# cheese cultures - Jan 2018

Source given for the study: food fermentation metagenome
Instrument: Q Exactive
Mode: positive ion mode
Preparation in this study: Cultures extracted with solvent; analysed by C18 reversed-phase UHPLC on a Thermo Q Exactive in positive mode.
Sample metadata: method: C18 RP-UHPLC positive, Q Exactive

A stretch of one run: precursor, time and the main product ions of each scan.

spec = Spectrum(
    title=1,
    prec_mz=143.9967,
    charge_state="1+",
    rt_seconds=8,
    masses=[56.9652, 78.9971, 79.0180, 84.9597, 88.0231, 97.0075, 102.0129, 102.9701, 120.0235, 120.9808, 121.9660, 122.0191],
    heights=[3, 2, 11, 100, 6, 11, 3, 19, 35, 7, 6, 65]
)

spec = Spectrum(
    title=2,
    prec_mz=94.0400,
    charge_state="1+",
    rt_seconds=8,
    masses=[56.9652, 62.0241, 71.0293, 72.0279, 80.0345, 94.0400],
    heights=[3, 3, 100, 7, 28, 15]
)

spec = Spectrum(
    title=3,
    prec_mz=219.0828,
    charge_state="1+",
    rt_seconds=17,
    masses=[62.9821, 86.9929, 159.0504, 160.0539, 177.0609, 178.0605, 201.0727, 202.0562, 219.0828],
    heights=[11, 8, 70, 3, 36, 2, 3, 4, 100]
)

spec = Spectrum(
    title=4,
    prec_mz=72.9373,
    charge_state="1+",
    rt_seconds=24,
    masses=[53.0390, 55.0547, 55.9349, 56.0498, 56.0579, 57.0578, 59.5216, 72.9373],
    heights=[1, 65, 16, 2, 5, 18, 1, 100]
)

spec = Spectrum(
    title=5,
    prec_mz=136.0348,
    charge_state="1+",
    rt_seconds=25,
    masses=[72.9374, 76.9332, 84.9597, 90.9476, 91.0542, 97.0075, 99.0032, 111.0231, 113.0188, 117.9594, 119.0492, 122.0191, 123.0225, 136.0349],
    heights=[4, 6, 6, 4, 14, 11, 15, 5, 45, 6, 4, 100, 2, 31]
)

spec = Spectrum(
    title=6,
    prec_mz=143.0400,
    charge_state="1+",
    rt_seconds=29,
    masses=[56.9652, 70.0129, 72.9374, 78.9972, 79.0180, 84.9598, 88.0231, 90.9477, 97.0076, 102.0129, 102.9702, 113.9635, 118.9676, 120.0235, 120.9807, 143.0393],
    heights=[5, 7, 5, 4, 44, 100, 22, 3, 17, 7, 20, 3, 2, 90, 6, 2]
)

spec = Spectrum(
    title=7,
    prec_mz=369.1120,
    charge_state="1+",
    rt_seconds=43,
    masses=[56.9652, 64.9230, 72.9599, 176.0383, 178.0542, 183.0326, 187.0292, 191.2237, 192.0330, 194.0484, 197.0118, 204.0326, 222.0435, 240.0544, 245.0599, 351.1023, 369.1122],
    heights=[33, 2, 3, 13, 9, 5, 2, 2, 4, 4, 2, 10, 100, 49, 4, 5, 49]
)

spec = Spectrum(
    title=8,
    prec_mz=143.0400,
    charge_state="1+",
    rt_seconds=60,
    masses=[56.9652, 70.0128, 72.9373, 78.9971, 79.0180, 84.9598, 88.0231, 90.9477, 97.0075, 102.0130, 102.9702, 113.9634, 118.9678, 120.0235, 120.9807, 125.9860, 131.9743, 143.0396],
    heights=[7, 8, 6, 5, 58, 100, 31, 4, 16, 8, 21, 5, 2, 98, 7, 2, 2, 3]
)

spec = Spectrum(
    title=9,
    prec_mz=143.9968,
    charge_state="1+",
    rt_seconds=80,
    masses=[56.9652, 78.9971, 79.0180, 84.9598, 88.0232, 97.0076, 102.0130, 102.9702, 120.0236, 120.9808, 121.9661, 122.0192, 143.9972],
    heights=[3, 3, 12, 100, 7, 11, 3, 20, 37, 7, 7, 69, 2]
)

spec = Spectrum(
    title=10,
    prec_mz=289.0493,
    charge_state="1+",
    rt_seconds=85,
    masses=[56.9653, 84.9597, 90.9768, 174.0227, 174.9010, 192.0333, 207.0214, 215.0497, 217.0646, 220.9063, 231.7735, 233.0610, 237.9085, 243.0450, 244.0272, 248.9004, 249.0593, 261.0545, 262.0587, 266.9113, 279.0645, 280.0674],
    heights=[4, 17, 16, 8, 2, 10, 3, 9, 3, 4, 2, 3, 3, 9, 3, 14, 3, 100, 4, 10, 30, 2]
)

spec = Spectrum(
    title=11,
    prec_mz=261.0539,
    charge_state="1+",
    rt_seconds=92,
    masses=[56.9652, 73.9453, 76.9205, 77.1039, 84.9598, 174.0227, 192.0331, 215.0488, 237.9078, 243.0449, 261.0543],
    heights=[11, 5, 5, 4, 11, 11, 12, 10, 26, 10, 100]
)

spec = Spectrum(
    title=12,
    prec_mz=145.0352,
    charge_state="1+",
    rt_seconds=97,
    masses=[84.9598, 97.0076, 102.9702, 104.0086, 118.0651, 121.9662, 122.0192, 145.0352],
    heights=[11, 6, 2, 3, 13, 6, 100, 3]
)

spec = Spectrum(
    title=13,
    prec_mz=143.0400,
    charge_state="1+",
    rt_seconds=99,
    masses=[56.9652, 70.0128, 72.9375, 78.9972, 79.0180, 84.9598, 88.0231, 90.9475, 97.0076, 102.0130, 102.9702, 113.9638, 118.9681, 120.0236, 120.9808, 143.0390],
    heights=[3, 3, 4, 4, 22, 100, 14, 2, 18, 7, 20, 4, 2, 89, 7, 2]
)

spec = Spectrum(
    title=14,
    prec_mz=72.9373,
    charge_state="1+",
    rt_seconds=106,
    masses=[55.0547, 55.9349, 56.0580, 57.0578, 61.0108, 62.9901, 72.9374],
    heights=[87, 17, 3, 19, 2, 2, 100]
)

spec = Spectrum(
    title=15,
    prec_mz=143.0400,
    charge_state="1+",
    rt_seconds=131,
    masses=[56.9652, 72.9374, 78.9973, 79.0180, 84.9598, 88.0231, 97.0076, 102.0130, 102.9702, 113.9637, 120.0235, 120.9808, 143.0397],
    heights=[2, 5, 4, 12, 99, 8, 19, 7, 20, 4, 100, 7, 3]
)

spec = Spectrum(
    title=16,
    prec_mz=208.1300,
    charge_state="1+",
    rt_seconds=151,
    masses=[84.9597, 102.9702, 120.9806, 125.9861, 143.9967, 149.0596, 162.0072, 174.9855, 184.9691, 208.1328],
    heights=[100, 14, 5, 13, 25, 6, 3, 3, 10, 3]
)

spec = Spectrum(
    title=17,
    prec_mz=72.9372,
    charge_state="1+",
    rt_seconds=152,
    masses=[53.0390, 55.0547, 55.9348, 56.0580, 57.0577, 61.0108, 62.9900, 72.9373],
    heights=[2, 84, 13, 5, 26, 3, 3, 100]
)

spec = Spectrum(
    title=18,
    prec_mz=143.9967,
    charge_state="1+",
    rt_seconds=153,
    masses=[56.9652, 70.0128, 78.9972, 79.0180, 84.9597, 88.0231, 97.0076, 102.0130, 102.9702, 104.0085, 120.0235, 120.9807, 121.9660, 122.0191],
    heights=[4, 3, 2, 19, 100, 10, 10, 2, 19, 2, 32, 7, 7, 71]
)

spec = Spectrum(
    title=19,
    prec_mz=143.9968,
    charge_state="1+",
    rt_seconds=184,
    masses=[56.9652, 70.0129, 78.9971, 79.0180, 84.9597, 88.0231, 97.0075, 102.0128, 102.9702, 104.0085, 120.0235, 120.9807, 121.9660, 122.0191],
    heights=[4, 3, 3, 24, 100, 13, 13, 3, 20, 3, 41, 7, 9, 92]
)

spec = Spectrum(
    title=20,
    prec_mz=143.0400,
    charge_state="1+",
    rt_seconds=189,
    masses=[56.9652, 60.9867, 70.0128, 72.9373, 78.9971, 79.0180, 84.9597, 88.0231, 97.0075, 102.0130, 102.9702, 113.9636, 120.0235, 120.9807, 143.0395],
    heights=[5, 2, 6, 4, 4, 46, 91, 24, 19, 8, 17, 2, 100, 6, 3]
)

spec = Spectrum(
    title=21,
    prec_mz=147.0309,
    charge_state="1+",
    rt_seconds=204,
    masses=[55.9348, 64.9275, 70.9579, 72.9372, 78.9975, 88.9527, 88.9685, 97.0075, 105.9542, 106.9631, 120.0235, 122.0192, 123.0227, 123.9644, 124.0149, 128.9508, 130.0080, 130.0287, 142.0255, 147.0312],
    heights=[9, 13, 3, 2, 4, 19, 11, 43, 10, 2, 15, 21, 8, 68, 100, 38, 14, 4, 11, 4]
)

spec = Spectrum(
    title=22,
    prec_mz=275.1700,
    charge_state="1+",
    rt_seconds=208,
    masses=[50.0178, 61.0401, 84.9598, 85.0398, 87.0554, 89.0350, 117.9981, 142.1225, 176.1559, 178.0238, 185.1283, 203.1394, 204.1420, 210.9502, 211.9837, 228.9613],
    heights=[2, 5, 7, 45, 5, 4, 5, 7, 4, 3, 25, 100, 5, 41, 5, 20]
)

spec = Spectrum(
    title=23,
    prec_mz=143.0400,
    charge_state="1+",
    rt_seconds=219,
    masses=[56.9652, 60.9581, 60.9868, 70.0128, 78.9971, 79.0180, 84.9598, 88.0232, 97.0076, 102.0130, 102.9702, 120.0236, 120.9808, 143.0395],
    heights=[7, 4, 2, 12, 5, 82, 70, 42, 20, 8, 14, 100, 5, 4]
)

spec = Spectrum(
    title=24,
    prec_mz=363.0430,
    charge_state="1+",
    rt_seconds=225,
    masses=[64.9855, 84.9598, 180.0444, 198.0557, 208.0389, 226.0500, 231.9943, 232.9278, 323.0551, 335.0477, 353.0591, 354.0621, 363.0439],
    heights=[2, 5, 4, 4, 22, 12, 4, 4, 14, 34, 100, 6, 52]
)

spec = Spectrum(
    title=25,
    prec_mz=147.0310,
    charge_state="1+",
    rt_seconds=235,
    masses=[64.9276, 64.9550, 78.9973, 88.9527, 88.9685, 97.0076, 105.9535, 120.0235, 122.0193, 123.0230, 123.9644, 124.0149, 128.9511, 130.0078, 142.0258, 147.0314],
    heights=[9, 3, 4, 14, 3, 30, 4, 13, 21, 17, 70, 100, 17, 9, 14, 7]
)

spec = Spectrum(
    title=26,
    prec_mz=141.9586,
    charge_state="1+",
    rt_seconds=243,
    masses=[56.9426, 56.9653, 60.0448, 60.9580, 70.0128, 72.9374, 78.9971, 79.0180, 88.0232, 90.9475, 97.0076, 100.0243, 102.0130, 113.9636, 118.9679, 120.0235, 131.9741],
    heights=[3, 8, 4, 5, 17, 9, 3, 100, 56, 4, 13, 6, 5, 8, 8, 79, 4]
)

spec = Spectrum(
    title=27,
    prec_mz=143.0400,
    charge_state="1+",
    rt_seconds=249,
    masses=[56.9653, 60.9581, 70.0128, 78.9971, 79.0180, 84.9598, 88.0232, 97.0076, 102.0129, 102.9702, 120.0236, 120.9807, 143.0397],
    heights=[7, 6, 13, 4, 79, 53, 42, 18, 8, 10, 100, 4, 4]
)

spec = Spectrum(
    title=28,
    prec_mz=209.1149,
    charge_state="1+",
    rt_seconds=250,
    masses=[84.9598, 85.9632, 86.9557, 86.9640, 102.9704, 120.9808, 125.9862, 126.9898, 143.9968, 145.0009, 149.0598, 186.9652, 209.1150],
    heights=[100, 12, 6, 2, 18, 5, 12, 4, 20, 8, 3, 6, 64]
)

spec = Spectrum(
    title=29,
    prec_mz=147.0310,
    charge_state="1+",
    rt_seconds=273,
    masses=[64.9277, 64.9551, 83.0129, 88.9528, 88.9684, 97.0075, 102.9892, 105.9538, 120.0235, 122.0192, 123.0225, 123.9644, 124.0149, 128.9510, 130.0080, 142.0257, 147.0311],
    heights=[8, 8, 2, 8, 2, 19, 2, 7, 8, 20, 13, 63, 100, 6, 3, 10, 8]
)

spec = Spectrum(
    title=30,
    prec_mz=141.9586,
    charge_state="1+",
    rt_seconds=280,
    masses=[56.9653, 60.9581, 70.0128, 72.9373, 78.9973, 79.0181, 88.0232, 97.0077, 97.0283, 100.0243, 102.0128, 113.9639, 118.9679, 120.0236],
    heights=[8, 4, 18, 3, 2, 100, 52, 7, 2, 3, 3, 3, 6, 46]
)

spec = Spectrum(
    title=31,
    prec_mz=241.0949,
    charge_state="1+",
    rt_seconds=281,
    masses=[56.9518, 81.0697, 81.9993, 83.0218, 84.9600, 132.9361, 176.9378, 178.0917, 181.0467, 182.9508, 198.0875, 199.9968, 218.0081, 233.9782, 241.0941],
    heights=[5, 4, 4, 7, 5, 5, 19, 4, 19, 5, 7, 23, 6, 5, 100]
)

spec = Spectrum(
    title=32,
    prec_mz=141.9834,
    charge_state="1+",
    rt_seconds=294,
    masses=[56.9653, 60.9581, 70.0129, 78.9972, 79.0180, 81.0145, 84.9598, 88.0232, 97.0076, 102.0129, 102.9702, 104.0086, 120.0236, 121.9661, 122.0192],
    heights=[13, 3, 17, 3, 100, 2, 37, 50, 11, 3, 8, 2, 32, 10, 91]
)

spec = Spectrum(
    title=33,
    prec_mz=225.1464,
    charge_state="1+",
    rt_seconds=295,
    masses=[51.9817, 83.9176, 84.9598, 101.9497, 102.9703, 119.9604, 137.9711, 143.9966, 156.9758, 160.9744, 160.9864, 161.9696, 162.0072, 180.0187, 225.1463],
    heights=[4, 4, 73, 39, 19, 28, 11, 43, 6, 6, 40, 7, 100, 8, 90]
)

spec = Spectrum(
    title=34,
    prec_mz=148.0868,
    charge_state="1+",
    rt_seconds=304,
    masses=[88.9528, 89.9400, 97.0076, 105.0703, 107.9508, 120.0236, 121.0283, 124.0149, 125.0179, 125.9610, 128.0001, 130.0077, 130.9662, 148.0870],
    heights=[15, 5, 21, 3, 4, 5, 10, 11, 3, 15, 3, 4, 7, 100]
)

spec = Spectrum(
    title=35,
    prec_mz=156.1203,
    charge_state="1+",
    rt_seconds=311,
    masses=[56.9652, 72.9373, 73.9379, 74.0966, 74.9378, 77.0418, 87.0623, 92.9481, 93.0366, 97.9913, 105.0730, 113.9636, 114.9657, 115.9640, 116.0019, 121.0678, 128.0890, 130.0624, 131.9742, 132.9759, 133.1042, 133.9744],
    heights=[26, 8, 2, 5, 14, 10, 5, 4, 7, 9, 100, 6, 5, 43, 3, 4, 4, 3, 2, 4, 23, 17]
)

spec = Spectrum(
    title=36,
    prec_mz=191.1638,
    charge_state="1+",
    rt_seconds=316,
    masses=[100.0244, 105.9630, 110.0088, 115.8531, 116.9663, 128.0191, 133.0653, 139.9821, 140.0300, 146.0298, 147.0853, 149.0819, 150.0667, 167.9766, 168.0247],
    heights=[6, 6, 6, 3, 12, 100, 3, 14, 4, 17, 3, 3, 3, 28, 14]
)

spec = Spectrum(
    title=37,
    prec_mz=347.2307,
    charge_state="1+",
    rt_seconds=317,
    masses=[67.6693, 80.9478, 85.1250, 87.4943, 89.6643, 183.3521, 305.4412, 347.2302],
    heights=[3, 17, 3, 3, 2, 3, 3, 100]
)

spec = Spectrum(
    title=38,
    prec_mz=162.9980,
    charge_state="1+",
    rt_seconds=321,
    masses=[80.9452, 82.0138, 84.9598, 100.0243, 116.9659, 117.0698, 118.0348, 121.0643, 121.9574, 123.0401, 138.0343, 139.9821, 140.0297, 141.0509, 145.0648],
    heights=[7, 16, 5, 100, 9, 9, 36, 2, 2, 10, 2, 31, 50, 3, 16]
)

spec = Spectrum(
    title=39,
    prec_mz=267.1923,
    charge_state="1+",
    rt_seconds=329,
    masses=[216.9852, 220.9052, 267.1925],
    heights=[5, 22, 100]
)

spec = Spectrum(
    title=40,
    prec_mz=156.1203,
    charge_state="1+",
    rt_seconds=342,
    masses=[56.9652, 72.9373, 73.9378, 74.0967, 74.9378, 77.0419, 87.0624, 90.9476, 92.9481, 93.0366, 97.9913, 105.0730, 113.9635, 114.9657, 115.9640, 116.0017, 121.0679, 128.0887, 131.9742, 132.9768, 133.1042, 133.9745],
    heights=[12, 7, 4, 3, 12, 10, 5, 3, 4, 7, 4, 100, 7, 5, 45, 3, 3, 6, 3, 3, 24, 14]
)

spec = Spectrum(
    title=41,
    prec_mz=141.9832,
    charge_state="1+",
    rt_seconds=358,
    masses=[56.9653, 60.9581, 70.0128, 79.0180, 88.0231, 102.0338, 118.9673, 120.0235],
    heights=[8, 3, 18, 100, 49, 2, 9, 9]
)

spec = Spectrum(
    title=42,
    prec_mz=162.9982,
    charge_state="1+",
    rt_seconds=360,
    masses=[80.9450, 82.0139, 84.9595, 100.0243, 107.0855, 113.9635, 116.9660, 118.0348, 121.0645, 121.9570, 122.0711, 123.0401, 123.0790, 139.9820, 140.0296, 140.9722, 141.0505],
    heights=[4, 17, 3, 100, 3, 5, 8, 33, 2, 6, 3, 11, 3, 20, 36, 6, 4]
)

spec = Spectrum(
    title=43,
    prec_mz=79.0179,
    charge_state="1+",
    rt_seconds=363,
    masses=[52.0187, 53.0026, 56.9651, 61.0110, 62.0190, 62.9903, 63.9981, 79.0214],
    heights=[3, 4, 7, 25, 6, 2, 72, 100]
)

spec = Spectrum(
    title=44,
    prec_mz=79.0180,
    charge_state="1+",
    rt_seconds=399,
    masses=[61.0111, 62.0190, 62.9904, 63.9981, 79.0214],
    heights=[26, 5, 3, 70, 100]
)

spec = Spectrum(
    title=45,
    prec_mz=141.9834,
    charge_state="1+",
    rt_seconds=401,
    masses=[56.9652, 70.0128, 79.0180, 88.0232, 118.9674],
    heights=[9, 21, 100, 45, 9]
)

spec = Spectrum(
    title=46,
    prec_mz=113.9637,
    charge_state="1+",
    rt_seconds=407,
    masses=[59.0609, 62.0241, 71.0294, 72.9374, 80.0345, 90.9477, 91.0009, 94.0451, 100.0242, 113.9634],
    heights=[3, 5, 100, 21, 19, 7, 4, 2, 5, 3]
)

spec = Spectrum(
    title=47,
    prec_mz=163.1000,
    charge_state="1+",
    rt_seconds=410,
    masses=[82.0139, 100.0243, 113.9634, 118.0349, 121.0647, 121.9567, 122.0710, 123.0403, 136.0868, 139.9820, 140.0299, 140.9721, 141.0506, 163.0977],
    heights=[16, 100, 4, 37, 3, 4, 6, 11, 4, 5, 11, 5, 5, 55]
)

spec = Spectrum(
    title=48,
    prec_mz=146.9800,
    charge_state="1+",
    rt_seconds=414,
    masses=[64.9276, 64.9551, 83.0129, 92.0181, 105.9538, 122.0194, 123.0229, 123.9644, 124.0149, 146.9804],
    heights=[14, 4, 5, 4, 10, 3, 2, 100, 22, 10]
)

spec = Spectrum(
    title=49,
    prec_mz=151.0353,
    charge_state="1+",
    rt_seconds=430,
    masses=[70.9420, 70.9580, 71.9405, 71.9521, 88.0042, 88.9684, 89.0019, 97.0095, 98.0071, 100.0140, 101.0111, 111.0201, 111.9683, 111.9842, 112.0179, 112.9666, 115.9640, 117.9594, 129.9789, 133.9744, 135.9702, 138.9802],
    heights=[28, 36, 25, 46, 100, 13, 85, 66, 45, 31, 19, 38, 46, 21, 36, 25, 30, 19, 20, 18, 10, 11]
)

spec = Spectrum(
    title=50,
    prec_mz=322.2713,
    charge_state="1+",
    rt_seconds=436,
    masses=[91.0542, 123.0613, 181.1003, 198.1277, 203.2015, 276.8533, 285.9744, 322.2716],
    heights=[100, 7, 9, 31, 7, 9, 7, 98]
)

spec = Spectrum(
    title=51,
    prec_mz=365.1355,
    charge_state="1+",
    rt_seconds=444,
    masses=[51.0302, 161.1359, 206.9289, 216.2645, 224.9401, 281.9231, 282.9064, 298.7737, 299.9830, 300.9132, 365.1356],
    heights=[2, 2, 14, 2, 11, 2, 3, 2, 2, 3, 100]
)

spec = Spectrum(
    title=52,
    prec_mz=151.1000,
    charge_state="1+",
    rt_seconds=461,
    masses=[69.0451, 78.9988, 83.0605, 87.0041, 88.0042, 97.0095, 100.0241, 106.0150, 109.0760, 110.0713, 111.0201, 111.0665, 113.9637, 115.9639, 116.9718, 124.0867, 128.0190, 133.9745, 134.0709, 138.9799, 151.0979],
    heights=[2, 7, 2, 8, 100, 48, 3, 2, 3, 7, 50, 2, 3, 22, 3, 4, 5, 14, 5, 11, 6]
)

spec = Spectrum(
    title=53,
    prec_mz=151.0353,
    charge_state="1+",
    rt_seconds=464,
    masses=[70.9420, 70.9581, 71.9404, 71.9521, 88.0042, 89.0020, 97.0095, 98.0072, 100.0142, 101.0110, 111.0202, 111.9683, 111.9843, 112.0178, 112.9665, 115.9639, 117.9594, 129.9789, 133.9746, 135.9699, 138.9800, 140.9753],
    heights=[11, 14, 13, 16, 100, 74, 55, 42, 24, 19, 36, 18, 7, 27, 13, 28, 21, 8, 16, 12, 9, 8]
)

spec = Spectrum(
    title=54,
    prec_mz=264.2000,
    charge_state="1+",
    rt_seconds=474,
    masses=[73.0910, 99.0139, 137.0471, 152.0705, 218.9118],
    heights=[6, 6, 17, 100, 15]
)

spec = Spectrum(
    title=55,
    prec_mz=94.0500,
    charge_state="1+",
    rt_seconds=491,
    masses=[53.0391, 53.9979, 54.0343, 62.0241, 67.0545, 71.0293, 72.0281, 80.0345],
    heights=[3, 23, 20, 3, 3, 100, 4, 25]
)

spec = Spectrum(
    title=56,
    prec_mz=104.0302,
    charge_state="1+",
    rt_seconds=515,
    masses=[58.0655, 59.0607, 60.0812, 62.9294],
    heights=[100, 5, 3, 4]
)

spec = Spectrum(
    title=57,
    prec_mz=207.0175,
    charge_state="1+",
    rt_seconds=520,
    masses=[84.9598, 115.9640, 116.9727, 133.9745, 156.9906, 165.9909, 184.0014, 207.0175],
    heights=[4, 100, 4, 34, 10, 7, 12, 2]
)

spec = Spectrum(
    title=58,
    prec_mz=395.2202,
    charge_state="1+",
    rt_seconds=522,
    masses=[115.9638, 116.9718, 116.9846, 131.0004, 145.0164, 158.9945, 167.0366, 170.9946, 173.0109, 174.9900, 177.0062, 181.0517, 185.0110, 189.0053, 195.0676, 203.0211, 235.8958, 313.1656, 331.1776, 349.1877, 354.1945, 367.1993],
    heights=[26, 49, 37, 24, 23, 39, 13, 22, 56, 88, 49, 13, 13, 92, 24, 23, 21, 39, 100, 48, 37, 21]
)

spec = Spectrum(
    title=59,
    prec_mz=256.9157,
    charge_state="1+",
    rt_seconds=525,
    masses=[51.9238, 52.0768, 140.0678, 174.1016, 233.9001, 251.9114],
    heights=[5, 5, 100, 8, 37, 7]
)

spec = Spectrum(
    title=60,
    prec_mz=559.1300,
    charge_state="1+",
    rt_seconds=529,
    masses=[50.9139, 80.0857, 80.9474, 90.9765, 91.0575, 149.0865, 311.0663, 321.9815, 355.3510, 414.4550, 522.6475, 559.1310],
    heights=[1, 1, 1, 1, 2, 1, 1, 1, 1, 1, 1, 100]
)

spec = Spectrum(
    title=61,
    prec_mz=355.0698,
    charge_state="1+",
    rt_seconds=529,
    masses=[73.0470, 91.0573, 92.0569, 103.0753, 113.9637, 114.0735, 218.8679, 258.8637, 268.9780, 285.0091, 286.0101, 303.0196, 308.8996, 331.9161, 355.0701],
    heights=[37, 100, 3, 14, 4, 9, 6, 5, 9, 44, 6, 8, 12, 4, 41]
)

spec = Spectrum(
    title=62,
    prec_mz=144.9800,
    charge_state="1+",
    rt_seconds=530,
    masses=[62.9294, 103.9555, 120.9649, 121.9661, 144.9821],
    heights=[17, 11, 4, 100, 11]
)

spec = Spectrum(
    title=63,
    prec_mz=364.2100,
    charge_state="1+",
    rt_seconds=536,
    masses=[57.0703, 80.9481, 251.0807, 252.0875, 253.0976, 265.0967, 266.1003, 350.1990, 364.2147],
    heights=[4, 3, 14, 4, 9, 100, 12, 2, 22]
)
